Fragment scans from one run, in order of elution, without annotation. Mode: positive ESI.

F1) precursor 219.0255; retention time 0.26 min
82.947   24
90.980   22
115.080   21
129.002   44
147.017   69
159.013   23
173.028   24
177.063   41
202.068   20
219.029   100

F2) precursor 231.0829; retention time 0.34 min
86.096   8
88.077   9
114.068   11
128.070   8
159.965   8
161.027   8
177.011   9
196.053   8
221.035   13
231.083   100

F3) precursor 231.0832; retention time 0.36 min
86.096   12
139.081   8
152.073   8
156.076   9
167.034   8
194.986   11
198.128   9
212.094   9
213.079   8
231.081   100

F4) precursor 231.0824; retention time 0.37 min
86.098   7
116.067   9
128.063   6
142.051   8
156.008   6
181.039   6
186.115   10
193.002   6
196.064   11
231.084   100

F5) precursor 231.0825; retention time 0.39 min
97.914   12
116.073   16
139.084   11
144.953   14
157.989   12
164.953   18
207.020   17
212.037   12
213.082   12
231.082   100

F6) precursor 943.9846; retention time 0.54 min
148.064   12
159.025   13
291.060   11
345.081   11
379.463   11
594.073   11
607.001   11
742.039   13
813.115   11
943.997   100

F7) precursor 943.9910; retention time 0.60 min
219.101   9
228.051   9
265.061   10
340.885   10
371.028   9
385.423   12
464.159   9
659.891   12
661.509   9
943.994   100

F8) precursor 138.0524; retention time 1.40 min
79.023   69
98.012   38
98.975   45
111.970   36
116.997   72
120.041   28
120.980   33
120.996   77
126.031   41
138.051   100

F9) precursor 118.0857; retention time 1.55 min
95.016   10
118.088   100

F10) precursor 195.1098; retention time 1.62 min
125.059   11
134.920   10
135.042   33
145.095   9
150.969   18
165.972   9
173.048   10
173.985   14
192.134   9
195.107   100

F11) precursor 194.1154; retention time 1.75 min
127.928   9
130.082   8
135.046   46
153.052   7
161.034   7
171.062   15
172.021   8
172.995   11
177.009   8
194.113   100

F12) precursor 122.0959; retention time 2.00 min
113.960   3
122.097   100

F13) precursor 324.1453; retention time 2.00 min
110.073   22
116.074   19
122.072   22
130.066   33
130.087   20
156.079   33
269.129   21
308.128   40
322.131   22
324.145   100

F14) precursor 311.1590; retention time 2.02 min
84.081   10
116.071   18
120.078   8
130.087   10
136.075   10
137.047   9
215.140   13
224.129   12
309.136   12
311.158   100

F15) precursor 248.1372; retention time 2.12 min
86.099   5
156.078   14
157.077   5
174.088   3
202.094   9
220.103   4
229.196   5
230.076   5
232.096   4
248.137   100

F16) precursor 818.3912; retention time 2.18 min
136.077   13
227.097   6
231.130   14
233.125   14
261.119   12
328.147   9
558.281   30
559.284   10
655.339   9
818.392   100

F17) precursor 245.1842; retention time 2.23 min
86.096   99
132.101   14
162.053   23
173.106   18
174.023   9
199.188   9
219.112   62
235.977   9
236.040   37
245.182   100

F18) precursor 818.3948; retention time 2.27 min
136.077   15
227.099   6
231.136   13
233.125   12
261.118   11
277.117   6
328.148   14
558.275   32
655.335   22
818.399   100

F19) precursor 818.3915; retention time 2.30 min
227.101   8
231.130   18
233.131   16
261.117   11
328.144   10
407.129   8
558.273   20
559.275   15
655.328   10
818.398   100

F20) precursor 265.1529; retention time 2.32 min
107.047   10
116.072   23
119.048   9
120.080   56
160.053   9
166.086   40
167.090   9
219.147   15
247.138   12
265.150   100

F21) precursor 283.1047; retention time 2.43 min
79.061   46
118.066   76
144.079   69
146.061   76
167.072   61
177.083   69
188.069   100
195.090   61
268.118   56
281.145   68

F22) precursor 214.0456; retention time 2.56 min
134.097   7
149.131   8
164.119   11
166.090   6
168.055   8
180.069   12
196.048   6
209.957   6
210.077   7
214.047   100

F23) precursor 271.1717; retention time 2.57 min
107.049   29
150.068   15
151.075   10
155.116   11
165.089   16
189.130   16
191.068   100
192.073   14
229.205   8
271.172   15

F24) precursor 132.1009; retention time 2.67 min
86.098   100
98.021   10
102.945   7
114.087   6
116.985   5
129.945   5
132.104   50

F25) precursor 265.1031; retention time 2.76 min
143.070   5
149.012   6
149.059   5
149.095   5
177.054   5
193.083   5
219.094   8
243.102   6
254.153   5
265.104   100

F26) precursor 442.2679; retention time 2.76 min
206.118   77
207.120   11
235.131   7
255.133   7
277.189   7
294.210   12
339.224   8
440.156   9
440.240   10
442.271   100

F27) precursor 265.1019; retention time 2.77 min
99.045   13
121.083   9
138.051   10
167.023   9
201.163   9
228.093   11
245.963   9
255.137   9
263.239   9
265.100   100

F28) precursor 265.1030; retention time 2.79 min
107.077   10
109.101   12
117.072   10
145.049   12
147.085   14
171.118   10
199.066   12
203.109   12
224.110   13
265.100   100

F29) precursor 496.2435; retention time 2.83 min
86.096   9
155.079   14
173.092   10
175.040   10
187.102   9
206.115   10
408.146   22
417.681   8
494.267   9
496.247   100

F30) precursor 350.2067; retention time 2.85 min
120.079   67
143.093   54
159.065   58
184.138   48
228.123   38
248.134   100
250.153   52
252.048   36
283.103   49
348.193   49

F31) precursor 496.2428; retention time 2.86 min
110.065   80
116.069   71
126.098   85
244.162   80
257.128   100
400.187   82
432.018   80
461.145   95
494.196   85
494.250   87

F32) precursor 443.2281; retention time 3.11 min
199.180   81
217.154   55
225.086   70
227.181   57
229.151   98
355.071   57
384.183   70
396.177   64
441.196   83
441.254   100

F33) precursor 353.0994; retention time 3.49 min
124.073   66
137.057   57
161.058   71
175.113   57
179.044   59
250.151   66
290.049   59
290.182   66
351.184   66
351.227   100

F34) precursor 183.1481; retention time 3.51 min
97.967   4
113.961   5
141.959   8
156.138   100
158.141   5
159.969   36
167.007   5
170.072   4
177.976   10
183.145   56

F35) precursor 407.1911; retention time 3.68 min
166.075   4
184.071   3
204.091   4
246.153   4
260.101   4
320.230   5
337.201   5
339.220   10
405.217   6
407.194   100

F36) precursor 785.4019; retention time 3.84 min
132.085   34
260.140   14
291.107   12
387.207   19
388.205   33
529.286   12
545.301   12
573.266   14
573.298   26
785.404   100

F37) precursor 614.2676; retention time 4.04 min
148.003   48
209.131   22
337.252   28
395.254   35
462.269   100
463.271   44
498.288   44
502.257   25
520.268   61
533.334   24

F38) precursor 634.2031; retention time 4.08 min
339.147   7
345.147   9
500.218   12
518.224   6
520.269   11
536.233   100
537.231   17
538.242   8
554.244   8
618.235   7

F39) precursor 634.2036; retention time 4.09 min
216.104   10
395.258   14
500.211   16
518.222   20
520.271   16
536.236   100
537.239   44
538.238   19
539.296   11
618.239   13

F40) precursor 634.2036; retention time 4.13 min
148.003   17
227.084   6
500.206   9
536.234   100
537.239   17
539.322   7
555.247   6
631.324   7
631.394   6
632.280   10

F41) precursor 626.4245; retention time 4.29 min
187.142   8
199.179   9
216.135   11
227.176   14
253.191   7
381.241   8
399.267   8
513.339   10
525.046   8
626.425   100

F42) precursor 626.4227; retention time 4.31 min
86.097   8
181.043   8
185.119   8
227.182   8
228.174   9
285.193   10
298.211   16
329.073   8
623.305   15
626.423   100

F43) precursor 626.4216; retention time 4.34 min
157.131   10
185.124   11
216.135   27
513.342   19
516.043   12
598.432   14
624.315   16
624.373   11
624.863   13
626.422   100

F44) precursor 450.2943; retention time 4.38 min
84.083   13
111.073   11
171.114   18
241.162   13
264.146   12
280.222   12
404.285   27
429.108   18
448.276   31
450.294   100

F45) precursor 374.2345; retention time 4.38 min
81.072   10
101.061   7
109.029   6
147.116   8
247.164   8
279.230   19
313.214   6
337.263   6
355.259   6
374.234   100

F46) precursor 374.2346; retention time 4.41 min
88.076   19
137.133   17
315.236   16
335.160   17
337.252   20
354.224   24
354.253   23
372.185   18
372.256   25
374.235   100

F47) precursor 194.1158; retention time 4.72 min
125.031   14
135.041   29
137.048   14
152.053   12
154.964   10
158.098   15
170.976   9
178.797   11
181.108   12
194.114   100

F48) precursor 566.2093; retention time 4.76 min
409.206   12
427.216   32
445.227   76
446.231   15
463.241   20
525.182   21
543.194   100
544.200   33
545.200   12
563.301   12

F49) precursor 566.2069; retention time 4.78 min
210.987   6
409.203   13
427.212   21
445.224   42
446.221   17
463.235   10
464.246   6
525.181   17
543.191   100
544.204   19

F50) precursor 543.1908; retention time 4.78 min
159.054   22
409.205   20
416.159   26
427.233   22
444.178   22
445.225   28
498.479   28
522.329   21
539.490   17
543.191   100

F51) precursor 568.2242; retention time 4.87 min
393.207   19
411.219   43
412.224   13
429.228   23
447.239   20
465.246   14
527.199   54
528.201   15
545.206   100
546.212   23

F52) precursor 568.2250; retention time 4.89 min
393.211   20
411.218   47
412.221   11
429.229   33
447.239   25
509.186   11
527.199   50
528.200   14
545.207   100
546.213   18

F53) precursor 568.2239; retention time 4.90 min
393.208   14
411.221   38
412.221   15
429.235   29
447.240   24
527.198   59
528.200   8
545.208   100
546.212   25
547.212   11

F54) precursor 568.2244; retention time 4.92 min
393.212   16
411.219   57
412.222   12
429.229   37
447.241   26
448.240   10
527.195   51
528.199   14
545.208   100
546.212   15

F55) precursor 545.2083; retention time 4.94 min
409.174   22
411.221   44
412.233   16
429.302   31
465.246   18
507.486   17
509.195   23
527.196   48
543.334   26
545.209   100

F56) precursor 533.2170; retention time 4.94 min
142.938   100
413.261   19
415.317   14
417.232   18
435.238   14
453.310   11
481.226   13
492.285   11
515.203   17
533.213   53

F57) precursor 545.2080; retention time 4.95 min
184.069   20
393.222   21
411.218   52
429.229   18
429.297   57
430.302   20
447.241   22
527.196   43
543.339   35
545.203   100

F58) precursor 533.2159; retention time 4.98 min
142.935   61
355.266   29
397.234   15
415.312   18
432.331   17
435.241   27
483.255   16
530.339   35
531.348   30
533.210   100

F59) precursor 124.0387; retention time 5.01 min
123.054   12
123.082   2
123.115   3
124.039   100
124.086   14

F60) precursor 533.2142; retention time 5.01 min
142.939   80
413.261   11
435.245   19
483.281   19
515.206   14
530.307   13
530.346   32
531.301   22
531.346   16
533.217   100

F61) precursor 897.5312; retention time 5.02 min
201.165   11
355.259   78
356.264   34
373.273   100
374.273   45
411.208   10
781.561   12
799.580   25
800.574   16
893.840   10

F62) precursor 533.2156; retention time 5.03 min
142.938   83
199.152   14
227.183   12
267.057   11
417.233   15
435.248   11
483.260   11
530.349   26
531.354   26
533.212   100

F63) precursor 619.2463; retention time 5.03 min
355.262   25
411.224   69
429.203   26
430.231   22
447.231   42
465.251   20
527.194   100
545.208   38
617.185   21
619.253   60

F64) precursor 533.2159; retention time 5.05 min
142.937   67
294.119   16
413.274   21
415.317   23
483.265   30
511.252   16
531.213   20
531.332   15
531.362   20
533.218   100

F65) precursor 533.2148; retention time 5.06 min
142.939   37
144.933   12
417.248   15
511.250   13
530.298   16
530.360   14
531.213   11
531.290   17
531.347   11
533.216   100

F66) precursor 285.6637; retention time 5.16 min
81.070   27
206.114   34
215.117   35
224.123   67
233.130   100
242.134   92
251.139   57
260.145   83
263.149   38
272.153   93

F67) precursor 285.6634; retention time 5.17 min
206.116   14
215.119   57
224.123   81
233.127   67
242.137   83
251.139   49
260.147   100
262.845   22
272.152   39
274.155   21

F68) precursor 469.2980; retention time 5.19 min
355.260   92
410.265   57
419.258   70
429.229   61
446.281   93
446.786   43
447.239   100
457.792   84
465.247   76
467.322   69

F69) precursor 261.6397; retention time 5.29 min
83.053   14
118.040   16
148.952   16
157.060   32
171.120   14
177.004   20
214.115   18
232.125   36
234.147   17
241.125   100

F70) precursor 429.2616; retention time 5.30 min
171.120   12
187.104   13
237.812   12
299.208   11
317.169   15
355.258   22
374.266   17
413.302   11
427.237   12
429.261   100

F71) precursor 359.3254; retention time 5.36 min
83.088   44
109.105   21
162.135   24
189.169   20
281.224   27
301.109   20
322.169   23
324.287   100
340.310   22
341.321   50

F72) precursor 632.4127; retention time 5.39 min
81.070   14
199.149   10
355.269   22
373.273   15
411.218   10
429.236   19
430.229   12
447.231   21
465.259   22
632.415   100

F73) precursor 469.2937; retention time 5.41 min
159.117   20
355.259   26
429.233   35
431.272   33
437.275   36
446.279   98
446.780   97
447.244   100
448.786   39
457.788   26

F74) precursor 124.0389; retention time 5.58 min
96.044   4
124.040   100

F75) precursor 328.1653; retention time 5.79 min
119.087   14
133.100   14
162.138   14
204.109   14
224.757   15
305.155   33
306.188   14
315.170   14
316.661   100
317.156   24

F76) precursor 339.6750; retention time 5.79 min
234.139   5
279.146   6
305.150   29
314.172   6
316.658   100
317.158   34
317.661   7
328.165   29
328.669   18
329.172   9

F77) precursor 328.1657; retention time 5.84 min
123.020   18
130.050   18
223.141   21
233.050   23
250.155   23
298.156   19
303.686   38
304.182   33
315.194   100
316.668   22

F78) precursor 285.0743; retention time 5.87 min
81.072   17
121.026   13
161.105   14
186.034   15
200.105   13
206.117   14
227.199   16
238.069   19
269.041   18
285.078   100

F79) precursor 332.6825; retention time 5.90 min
95.083   24
262.134   37
271.144   100
280.147   34
309.667   59
310.160   25
311.673   23
313.227   25
321.177   81
322.179   24

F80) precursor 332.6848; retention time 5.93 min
123.120   29
235.102   22
271.145   64
280.152   57
309.663   32
310.174   43
320.111   34
321.176   100
321.679   65
331.158   22

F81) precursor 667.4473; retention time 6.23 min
213.077   5
231.088   9
247.084   6
335.191   13
353.199   82
354.202   20
371.208   100
372.210   15
373.214   5
667.445   52

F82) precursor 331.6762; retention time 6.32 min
107.086   29
119.089   26
261.137   33
270.136   65
279.140   100
279.234   88
297.238   51
298.243   23
318.168   78
320.169   30

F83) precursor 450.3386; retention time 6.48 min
95.010   9
127.115   9
218.138   12
253.191   22
271.205   22
289.215   27
374.276   10
425.054   9
431.311   15
450.341   100

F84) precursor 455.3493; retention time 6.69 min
95.085   28
133.104   33
147.112   31
185.130   28
201.161   34
221.152   41
421.352   30
437.348   38
438.346   28
455.345   100

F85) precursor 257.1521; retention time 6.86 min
157.069   57
176.077   29
177.087   54
216.124   31
225.129   100
233.131   39
234.138   87
237.141   40
243.142   96
245.106   31

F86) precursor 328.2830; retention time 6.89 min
118.087   10
221.045   13
241.086   10
243.123   12
245.230   14
251.111   11
263.226   15
304.170   11
311.289   17
328.279   100

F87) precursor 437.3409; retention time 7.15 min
155.008   4
189.161   5
203.182   4
268.264   10
299.258   100
300.260   10
379.219   6
422.267   21
423.273   4
437.343   18

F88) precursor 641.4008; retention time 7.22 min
84.085   3
124.998   3
129.100   3
242.071   3
284.310   4
317.259   3
461.201   3
638.413   6
639.881   3
641.402   100

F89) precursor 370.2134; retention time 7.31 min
105.068   10
177.009   14
338.185   11
347.197   100
347.699   19
349.708   16
356.199   10
358.704   32
359.206   15
368.268   10

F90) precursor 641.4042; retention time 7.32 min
313.270   5
314.278   11
400.691   6
577.341   20
578.343   7
589.862   5
596.347   6
605.390   6
639.896   5
641.404   100

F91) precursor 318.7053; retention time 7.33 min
109.103   9
145.018   8
239.151   9
257.166   17
295.683   13
296.190   11
304.690   12
307.194   100
307.700   55
316.203   21

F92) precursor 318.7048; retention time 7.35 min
239.161   26
257.161   17
266.173   23
295.687   22
304.693   15
307.196   100
307.699   61
308.202   27
316.202   13
316.704   15

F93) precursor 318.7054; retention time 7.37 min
248.155   22
257.165   68
266.167   43
295.691   62
301.204   20
307.197   100
307.693   66
316.201   28
316.724   25
317.200   20

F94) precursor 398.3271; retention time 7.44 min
85.004   5
85.029   11
137.130   6
144.101   6
184.070   5
255.213   6
319.188   5
339.260   5
381.319   8
398.326   100

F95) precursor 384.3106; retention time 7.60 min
102.053   15
121.100   7
130.086   10
213.164   8
280.255   8
322.267   16
340.284   29
341.286   10
354.152   7
384.314   100

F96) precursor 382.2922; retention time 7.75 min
195.123   3
293.218   3
336.255   4
337.212   5
355.220   8
356.218   5
363.253   3
379.785   3
380.284   6
382.291   100

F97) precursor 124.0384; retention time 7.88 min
84.963   5
124.039   100

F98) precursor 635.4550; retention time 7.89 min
319.172   5
319.197   9
321.234   5
337.201   47
338.205   7
343.221   6
355.213   100
356.220   13
435.218   6
635.454   69

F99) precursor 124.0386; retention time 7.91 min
109.076   4
124.039   100

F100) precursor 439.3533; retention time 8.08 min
119.081   20
125.099   26
189.159   24
245.191   24
266.287   23
303.156   20
437.293   31
437.311   29
437.351   21
439.350   100

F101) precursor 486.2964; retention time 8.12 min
195.003   9
239.238   10
313.275   100
314.274   25
420.108   9
443.245   12
450.275   10
459.214   13
483.280   8
486.302   55

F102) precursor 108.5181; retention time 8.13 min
77.998   67
80.052   73
88.023   33
97.011   100
99.000   61

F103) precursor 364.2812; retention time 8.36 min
177.008   11
212.174   9
314.095   11
345.326   17
346.322   11
352.189   10
353.203   10
362.216   12
362.737   10
364.278   100

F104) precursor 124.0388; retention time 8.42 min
80.050   4
124.038   100

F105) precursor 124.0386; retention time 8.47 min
109.019   6
124.039   100

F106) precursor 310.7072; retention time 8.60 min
231.157   15
240.165   42
249.166   14
287.690   13
288.192   11
292.263   29
299.199   100
299.702   53
300.201   19
308.207   29

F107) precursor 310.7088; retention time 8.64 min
231.158   54
240.161   55
249.161   17
292.259   24
296.695   13
297.196   22
299.201   100
299.700   70
308.206   61
310.709   12

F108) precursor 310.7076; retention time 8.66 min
240.164   56
249.172   17
296.698   21
297.179   25
297.686   20
299.199   100
299.706   27
300.202   22
308.206   32
308.709   26

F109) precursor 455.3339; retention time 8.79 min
121.100   9
145.130   14
189.168   8
217.158   7
311.194   8
321.233   9
355.215   8
373.218   8
452.343   8
455.334   100

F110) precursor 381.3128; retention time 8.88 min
95.086   14
149.131   16
161.134   12
163.144   16
211.151   13
271.201   11
339.266   12
344.223   18
379.366   12
381.309   100

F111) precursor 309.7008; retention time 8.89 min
230.149   39
239.153   74
240.162   26
248.160   25
257.165   39
298.193   100
298.692   87
299.197   31
307.200   74
307.696   57

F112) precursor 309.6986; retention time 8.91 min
105.069   8
119.084   11
239.159   15
257.164   7
289.833   9
295.692   15
298.194   100
298.689   33
299.200   14
299.690   8

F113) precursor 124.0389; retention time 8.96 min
123.033   5
123.092   13
124.038   100
124.087   50

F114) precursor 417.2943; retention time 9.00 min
137.055   9
151.077   6
159.003   4
240.121   4
320.153   7
364.662   4
393.731   4
400.333   6
415.273   4
417.296   100

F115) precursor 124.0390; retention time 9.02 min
123.053   17
123.090   20
124.040   100
124.087   38

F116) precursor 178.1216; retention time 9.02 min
119.053   15
148.980   10
168.021   13
178.119   100

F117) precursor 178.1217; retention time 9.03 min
115.962   10
119.044   8
137.920   9
141.061   8
149.006   8
153.934   10
176.031   6
178.119   100

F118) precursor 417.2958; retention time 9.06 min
119.082   19
133.101   17
137.061   17
321.155   13
335.176   30
359.222   15
363.165   27
374.764   17
401.911   13
417.291   100

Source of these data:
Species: Mus musculus
Acquired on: maXis
Preparation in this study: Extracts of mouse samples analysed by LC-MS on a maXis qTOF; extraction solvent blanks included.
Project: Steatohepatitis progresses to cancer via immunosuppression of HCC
